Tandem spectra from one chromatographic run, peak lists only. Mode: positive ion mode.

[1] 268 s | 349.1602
Major [above 50% of base peak]: 349.158 197.007 | Moderate [10-50%]: 333.200 149.094 155.009 148.039 207.023 199.047 81.025 135.112 327.035 111.077 143.086 209.092

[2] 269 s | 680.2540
Major [above 50% of base peak]: 365.135 | Moderate [10-50%]: 337.102 366.135 338.106 | Minor [below 10%]: 367.134

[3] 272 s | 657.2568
Major [above 50% of base peak]: 181.046 | Moderate [10-50%]: 182.049 343.103 199.055 | Minor [below 10%]: 133.063 339.108 181.111 325.090 445.230 107.050 140.046 191.102 185.103 151.072

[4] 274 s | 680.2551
Major [above 50% of base peak]: 365.135 337.103 | Moderate [10-50%]: 366.137 | Minor [below 10%]: 338.106 367.136

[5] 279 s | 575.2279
Major [above 50% of base peak]: 365.134 | Moderate [10-50%]: 337.104 261.106 366.135 | Minor [below 10%]: 263.126 243.098 338.110 233.072 155.092

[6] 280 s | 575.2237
Major [above 50% of base peak]: 365.133 337.102 | Moderate [10-50%]: 366.138 261.107 233.075 | Minor [below 10%]: 338.109 262.114 339.107 325.128

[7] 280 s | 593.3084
Major [above 50% of base peak]: 365.133 | Moderate [10-50%]: 337.106 366.134 277.176 293.164 365.865 365.097 365.194 215.025 | Minor [below 10%]: 225.046 533.286 507.004 408.117 463.270

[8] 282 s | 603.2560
Major [above 50% of base peak]: 365.134 | Moderate [10-50%]: 366.140 261.107 | Minor [below 10%]: 262.109 367.139

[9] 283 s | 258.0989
Major [above 50% of base peak]: 105.029 | Moderate [10-50%]: 163.075 215.018 106.033 | Minor [below 10%]: 160.988 164.074 197.009 123.036 203.065 174.068 77.033

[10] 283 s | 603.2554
Major [above 50% of base peak]: 365.135 | Moderate [10-50%]: 366.139 261.105

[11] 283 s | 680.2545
Major [above 50% of base peak]: 365.134 | Moderate [10-50%]: 337.105 366.138 | Minor [below 10%]: 338.109 367.135

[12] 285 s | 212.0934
Major [above 50% of base peak]: 105.029 | Moderate [10-50%]: 77.034 149.056 109.065 | Minor [below 10%]: 200.042 107.036 95.082 181.041 91.050 92.092 147.051 163.022 131.087 166.069

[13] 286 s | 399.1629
Major [above 50% of base peak]: 149.057 105.029 | Moderate [10-50%]: 139.077 160.985 99.041 150.060 | Minor [below 10%]: 197.009 215.020 145.041 237.143 225.086 161.017 147.113 186.065

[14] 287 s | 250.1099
Major [above 50% of base peak]: 199.041 239.074 105.029 | Moderate [10-50%]: 163.074 200.043 181.031 221.065 240.078 135.045 201.041 223.063 241.076 203.055 222.065

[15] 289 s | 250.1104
Major [above 50% of base peak]: 199.043 105.028 | Moderate [10-50%]: 239.074 200.043 240.074 106.033 221.062 241.073 222.062 181.031 163.070 135.048 | Minor [below 10%]: 163.020 201.043

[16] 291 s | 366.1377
Major [above 50% of base peak]: 279.104 239.076 105.029 | Moderate [10-50%]: 215.020 199.041 237.057 233.117 181.031 280.104 261.095 240.073 221.066 200.042 307.098

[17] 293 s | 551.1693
Major [above 50% of base peak]: 295.084 313.093 331.062 215.020 | Moderate [10-50%]: 197.010 333.058 313.050 277.072 332.063 261.105 515.192 233.033 399.107 314.100

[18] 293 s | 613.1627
Major [above 50% of base peak]: 393.051 | Moderate [10-50%]: 375.041 295.082 394.057 271.016 313.100 261.110 329.083 | Minor [below 10%]: 395.053 253.001 376.043 377.050 377.191 277.072

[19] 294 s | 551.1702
Major [above 50% of base peak]: 313.091 215.021 295.081 331.057 | Moderate [10-50%]: 197.007 178.998 313.054 333.059 255.047 160.990 314.098 313.132 296.078 332.068

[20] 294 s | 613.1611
Major [above 50% of base peak]: 393.050 375.040 | Moderate [10-50%]: 313.093 271.015 261.106 375.212 377.193 179.000 394.055 181.045 373.063 191.102 376.046 297.115

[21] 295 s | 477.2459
Major [above 50% of base peak]: 163.072 105.029 | Moderate [10-50%]: 239.126 164.076 117.085 | Minor [below 10%]: 261.107 262.111 267.149 239.085 293.157 197.073 365.136 245.142 240.128

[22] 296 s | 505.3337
Major [above 50% of base peak]: 505.333 | Moderate [10-50%]: 267.154 261.105 | Minor [below 10%]: 215.019 268.157 264.121 447.179 105.033 387.208 265.139 235.084 313.092 503.318 262.113

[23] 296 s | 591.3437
Major [above 50% of base peak]: 261.107 353.226 | Moderate [10-50%]: 371.227 262.111 354.231 | Minor [below 10%]: 335.205 372.231 336.207 271.137 272.141 232.109 269.099

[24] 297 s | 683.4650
Major [above 50% of base peak]: 353.225 | Moderate [10-50%]: 365.133 366.134 371.226 354.226 337.102 338.106 387.209 445.229 | Minor [below 10%]: 367.137 369.194 351.215 195.112 335.206

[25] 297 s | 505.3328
Major [above 50% of base peak]: 505.337 | Moderate [10-50%]: 267.153 261.105 | Minor [below 10%]: 215.018 267.126 265.172 279.066 259.089 276.150 263.074 149.058 268.153 425.126 120.072

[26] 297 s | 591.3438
Major [above 50% of base peak]: 261.107 353.225 | Moderate [10-50%]: 354.222 365.133 371.222 337.094 335.207 231.107 259.089 317.191 336.204 178.120 369.199 | Minor [below 10%]: 353.276

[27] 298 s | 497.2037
Major [above 50% of base peak]: 261.107 259.091 | Moderate [10-50%]: 262.111 | Minor [below 10%]: 260.096 497.199 317.132 377.156 437.181 117.064

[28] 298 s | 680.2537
Major [above 50% of base peak]: 365.135 | Moderate [10-50%]: 337.103 366.136 | Minor [below 10%]: 338.104 353.225 367.140

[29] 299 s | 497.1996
Major [above 50% of base peak]: 261.109 | Moderate [10-50%]: 259.092 437.176 377.156 175.108 | Minor [below 10%]: 317.132 262.111 497.204 260.097 117.064 131.083 258.118 289.136 115.051

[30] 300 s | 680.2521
Major [above 50% of base peak]: 365.134 337.103 | Moderate [10-50%]: 366.137 | Minor [below 10%]: 338.107 367.139

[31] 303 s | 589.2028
Major [above 50% of base peak]: 337.103 | Moderate [10-50%]: 275.089 338.104 261.105 | Minor [below 10%]: 365.139 131.086 351.216 338.344 203.102 125.093 395.216 129.067 533.069 163.070

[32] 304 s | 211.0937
Major [above 50% of base peak]: 105.029 | Moderate [10-50%]: 134.011 106.033 | Minor [below 10%]: 150.064 95.066 201.044 98.053 77.051 143.044 90.901 149.064 95.045 137.969 77.036

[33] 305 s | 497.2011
Major [above 50% of base peak]: 259.091 | Moderate [10-50%]: 261.107 260.095 | Minor [below 10%]: 437.175 377.157 175.108 262.106

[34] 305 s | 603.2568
Major [above 50% of base peak]: 365.134 | Moderate [10-50%]: 261.108 259.092 366.137 | Minor [below 10%]: 337.101 260.096 243.096

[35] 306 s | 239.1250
Major [above 50% of base peak]: 105.029 | Moderate [10-50%]: 106.032 77.036 149.063 | Minor [below 10%]: 164.976 171.117 163.071 197.014 167.022 216.022 235.098 237.016 143.084 202.005

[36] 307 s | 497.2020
Major [above 50% of base peak]: 259.091 261.107 | Moderate [10-50%]: 497.197 377.156 260.096 437.174 | Minor [below 10%]: 438.179 173.095 175.111 235.132 117.066 317.134 262.110 131.046

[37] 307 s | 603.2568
Major [above 50% of base peak]: 365.134 | Moderate [10-50%]: 366.138 261.106 | Minor [below 10%]: 259.089 337.103 367.128

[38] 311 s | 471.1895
Major [above 50% of base peak]: 261.107 | Moderate [10-50%]: 233.075 263.083 245.066 262.112 | Minor [below 10%]: 471.189 227.057 301.099 123.079 259.090 227.126 215.020 264.084 123.043

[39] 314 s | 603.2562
Major [above 50% of base peak]: 365.135 | Moderate [10-50%]: 337.106 261.105 366.136 | Minor [below 10%]: 262.108 407.060 338.101 271.191

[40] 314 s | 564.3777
Major [above 50% of base peak]: 564.376 | Moderate [10-50%]: 337.099 | Minor [below 10%]: 505.201 261.119 369.003 201.123 249.049 306.090 365.129 561.353 338.116 353.156 141.038 233.077

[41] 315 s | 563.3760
Major [above 50% of base peak]: 563.375 | Moderate [10-50%]: 337.101 | Minor [below 10%]: 233.071 338.104 165.085 201.128 143.091 280.068 234.080 366.141 393.208 197.006 155.064 228.126

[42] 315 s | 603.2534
Major [above 50% of base peak]: 365.134 | Moderate [10-50%]: 366.136 337.100 261.108 | Minor [below 10%]: 262.107 149.056

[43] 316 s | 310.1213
Major [above 50% of base peak]: 166.953 116.013 | Moderate [10-50%]: 118.029 100.017 184.964 86.985 102.981 | Minor [below 10%]: 117.012 92.021 168.943 149.089 121.100 87.000 105.029

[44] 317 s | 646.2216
Major [above 50% of base peak]: 332.103 | Moderate [10-50%]: 149.056 337.104 177.026 333.104 140.011 | Minor [below 10%]: 334.097 365.127 434.283 315.115

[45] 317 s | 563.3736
Major [above 50% of base peak]: 563.375 | Moderate [10-50%]: 201.127 337.106 233.074 | Minor [below 10%]: 261.151 91.050 249.145 143.086 252.164 249.111 325.204 338.110 97.026 203.069

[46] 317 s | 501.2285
Major [above 50% of base peak]: 261.106 | Moderate [10-50%]: 262.111 233.079 201.126 422.180 215.019 155.080 263.154 423.214 330.971 | Minor [below 10%]: 164.919 239.095 143.080 191.118

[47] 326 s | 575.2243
Major [above 50% of base peak]: 337.103 | Moderate [10-50%]: 365.135 261.106 338.105 | Minor [below 10%]: 366.139 262.109 233.076

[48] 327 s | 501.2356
Major [above 50% of base peak]: 261.105 | Moderate [10-50%]: 233.081 262.101 262.151 | Minor [below 10%]: 335.127 183.110 202.027 149.057 117.064 185.128 201.083 377.912 213.184 375.043

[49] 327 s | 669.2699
Major [above 50% of base peak]: 669.270 609.249 | Moderate [10-50%]: 549.221 337.101 489.211 610.266 129.068 233.078 390.967 169.098 610.244 227.143 381.131 | Minor [below 10%]: 365.139

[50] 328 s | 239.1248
Major [above 50% of base peak]: 105.028 | Moderate [10-50%]: 105.066 215.024 | Minor [below 10%]: 106.033 123.078 197.000 233.036 77.039 237.094 136.916 138.004 145.101 95.082 93.071

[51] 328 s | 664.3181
Major [above 50% of base peak]: 353.100 337.102 | Moderate [10-50%]: 227.137 287.162 354.104 349.196 169.098 185.126 338.099 121.060 147.073 227.164 143.077 347.185

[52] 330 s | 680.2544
Major [above 50% of base peak]: 353.097 | Moderate [10-50%]: 365.133 337.102 366.136 354.099 | Minor [below 10%]: 338.106

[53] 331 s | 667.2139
Major [above 50% of base peak]: 353.097 | Moderate [10-50%]: 337.102 354.101 | Minor [below 10%]: 609.249 338.105 355.103 549.231 227.141

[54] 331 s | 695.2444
Major [above 50% of base peak]: 365.134 353.096 | Moderate [10-50%]: 366.138 354.101 | Minor [below 10%]: 337.104 367.138 355.102

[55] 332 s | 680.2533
Major [above 50% of base peak]: 353.097 365.133 | Moderate [10-50%]: 337.103 366.137 354.102 | Minor [below 10%]: 338.107

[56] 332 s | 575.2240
Major [above 50% of base peak]: 337.102 | Moderate [10-50%]: 261.107 365.135 338.109 366.135 | Minor [below 10%]: 233.076 262.110 353.106 339.105 259.090

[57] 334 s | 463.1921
Major [above 50% of base peak]: 463.193 | Moderate [10-50%]: 347.111 | Minor [below 10%]: 233.078 261.104 341.150 271.113 365.013 149.054 245.079 431.246 205.030 107.066 347.066 241.060

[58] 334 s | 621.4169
Major [above 50% of base peak]: 621.413 | Moderate [10-50%]: 337.102 353.100 | Minor [below 10%]: 149.055 261.102 277.184 365.126 306.174 353.211 309.118 495.263 307.762 528.055 373.954

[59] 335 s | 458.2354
Major [above 50% of base peak]: 149.057 | Moderate [10-50%]: 105.029 150.059 163.076 215.017 423.051 | Minor [below 10%]: 375.247 97.100 173.077 351.031 289.139 159.062 261.151 318.180

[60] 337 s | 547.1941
Major [above 50% of base peak]: 337.102 | Moderate [10-50%]: 338.108 233.077 | Minor [below 10%]: 230.245 339.107 99.038 335.215

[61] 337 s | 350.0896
Major [above 50% of base peak]: 149.056 165.051 | Moderate [10-50%]: 121.024 105.030 166.055 | Minor [below 10%]: 150.058 122.026 106.033 165.000 219.213 157.049 276.178 311.164 133.123

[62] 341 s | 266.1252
Major [above 50% of base peak]: 237.061 89.018 | Moderate [10-50%]: 219.052 201.039 99.004 225.065 208.994 128.981 167.058 172.973 183.030 145.082 229.035 | Minor [below 10%]: 155.066

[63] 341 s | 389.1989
Major [above 50% of base peak]: 237.062 219.051 | Moderate [10-50%]: 321.120 269.131 140.001 303.107 201.040 163.002 225.064 207.048 285.100 183.030 306.996 239.070

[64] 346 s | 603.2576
Major [above 50% of base peak]: 365.134 | Moderate [10-50%]: 337.105 366.137 261.109 338.104 | Minor [below 10%]: 339.106 395.142 600.334 183.118 601.278 193.127 332.142 233.066 200.960

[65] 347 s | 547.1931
Major [above 50% of base peak]: 337.103 | Moderate [10-50%]: 338.107 233.076 | Minor [below 10%]: 261.106

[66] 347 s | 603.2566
Major [above 50% of base peak]: 365.134 | Moderate [10-50%]: 337.103 366.135 261.108 | Minor [below 10%]: 262.109 216.077 245.156 435.508 447.172 93.028

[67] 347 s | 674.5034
Major [above 50% of base peak]: 365.135 | Moderate [10-50%]: 163.071 337.104 149.058 175.130 359.146 117.086 105.027 129.065 253.155 361.199 | Minor [below 10%]: 133.084 674.497 233.173

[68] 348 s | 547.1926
Major [above 50% of base peak]: 337.102 | Moderate [10-50%]: 338.106 233.078 | Minor [below 10%]: 339.111 545.326

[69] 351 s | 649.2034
Major [above 50% of base peak]: 337.102 | Moderate [10-50%]: 338.105 335.087

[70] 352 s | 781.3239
Major [above 50% of base peak]: 781.317 | Moderate [10-50%]: 721.296 233.077 365.138 179.108 722.310 279.172 107.082 | Minor [below 10%]: 663.293 121.061 442.766 290.220 173.093 718.367

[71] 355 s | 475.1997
Major [above 50% of base peak]: 149.057 | Moderate [10-50%]: 355.168 105.027 149.020 233.072 150.061 | Minor [below 10%]: 177.048 139.105 359.143 257.102 297.182 475.203 151.109 180.048

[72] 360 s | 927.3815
Major [above 50% of base peak]: 927.386 | Moderate [10-50%]: 923.015 867.366 | Minor [below 10%]: 337.101 868.379 195.109 923.988 301.150 132.133 341.193 687.302 305.184 365.128 261.109

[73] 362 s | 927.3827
Major [above 50% of base peak]: 927.382 | Moderate [10-50%]: 867.364 | Minor [below 10%]: 868.362 923.017 807.351 369.090 221.118 924.010 306.191 486.244 366.212 748.316 426.240 657.146

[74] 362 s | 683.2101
Major [above 50% of base peak]: 337.102 | Moderate [10-50%]: 217.044 338.104 365.133 369.093 366.136 | Minor [below 10%]: 366.103 365.099 367.140 218.048

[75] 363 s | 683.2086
Major [above 50% of base peak]: 337.101 | Moderate [10-50%]: 217.044 338.105 365.136 366.135 369.094 365.101 | Minor [below 10%]: 366.102 367.138 149.055 437.193 218.045 370.097 335.213

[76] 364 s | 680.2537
Major [above 50% of base peak]: 365.134 337.102 | Moderate [10-50%]: 365.099 366.138 338.107 | Minor [below 10%]: 217.046 369.090 366.102 437.195 149.055 438.196 367.136

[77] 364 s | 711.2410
Major [above 50% of base peak]: 365.133 | Moderate [10-50%]: 366.139 217.045 395.161 370.097 369.090 366.100 | Minor [below 10%]: 337.100 437.191 218.053 397.170 181.044 105.028 396.153

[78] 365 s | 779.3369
Major [above 50% of base peak]: 437.193 | Moderate [10-50%]: 438.198 365.137 | Minor [below 10%]: 365.098 439.195 337.098 415.213 777.395

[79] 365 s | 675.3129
Major [above 50% of base peak]: 365.133 437.192 | Moderate [10-50%]: 438.193 337.103 163.072 | Minor [below 10%]: 149.058 439.195 105.029 343.153 366.131

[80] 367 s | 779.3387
Major [above 50% of base peak]: 437.191 | Moderate [10-50%]: 438.199 415.234 365.133 | Minor [below 10%]: 119.082 133.082 303.148 211.107 295.180 371.155 93.066 469.028 181.120 299.163

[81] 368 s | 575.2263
Major [above 50% of base peak]: 337.103 261.107 | Moderate [10-50%]: 365.133 338.107 366.136 | Minor [below 10%]: 262.108 339.106 367.139 233.072 263.119 337.238 341.191

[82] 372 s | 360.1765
Major [above 50% of base peak]: 105.029 121.025 163.072 | Moderate [10-50%]: 208.963 190.951 179.067 106.030 172.941 180.071 | Minor [below 10%]: 136.917 164.076 208.997 209.963 180.046

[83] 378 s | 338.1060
Major [above 50% of base peak]: 105.029 338.102 | Moderate [10-50%]: 215.021 81.030 164.981 221.115 202.010 151.046 303.075 95.077 203.003 216.135 215.096 273.051

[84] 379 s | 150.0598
Major [above 50% of base peak]: 105.029 | Moderate [10-50%]: 77.034 106.034 | Minor [below 10%]: 81.025 77.074

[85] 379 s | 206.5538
Major [above 50% of base peak]: 105.030 197.006 178.999 | Moderate [10-50%]: 160.987 202.010 199.042 198.013 149.008 200.041 97.968 | Minor [below 10%]: 77.031 161.070 106.031 161.991

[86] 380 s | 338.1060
Major [above 50% of base peak]: 338.106 | Moderate [10-50%]: 151.062 152.065 145.058 99.002 250.158 118.000 200.990 194.969 219.022 168.970 150.063 106.033

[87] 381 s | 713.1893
Major [above 50% of base peak]: 399.072 417.083 | Moderate [10-50%]: 400.077 418.088 | Minor [below 10%]: 411.055 149.057 389.088 337.101 402.053 285.061 419.084 371.079

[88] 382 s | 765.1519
Major [above 50% of base peak]: 469.046 | Moderate [10-50%]: 451.036 470.051 | Minor [below 10%]: 471.044 452.037 337.103

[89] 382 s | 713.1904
Major [above 50% of base peak]: 399.075 417.084 | Moderate [10-50%]: 400.077 418.087 389.091 | Minor [below 10%]: 149.056 411.058 337.104 371.078 419.092 338.108 267.053 399.191 401.086

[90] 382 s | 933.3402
Major [above 50% of base peak]: 619.221 | Moderate [10-50%]: 620.227 637.237 621.232 | Minor [below 10%]: 638.239 669.324 619.370 451.261 622.242 619.744

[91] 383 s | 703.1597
Major [above 50% of base peak]: 407.054 | Moderate [10-50%]: 409.053 389.043 408.060 | Minor [below 10%]: 149.057 391.040 410.054 163.070 389.191 285.064 425.066 215.018

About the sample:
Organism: Homo sapiens
Acquired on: maXis
Study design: Swab samples from pediatric cystic fibrosis patients were profiled by LC-MS/MS for metabolomics.
This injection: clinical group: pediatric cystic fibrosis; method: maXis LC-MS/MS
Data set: Pediatric CF samples
MassIVE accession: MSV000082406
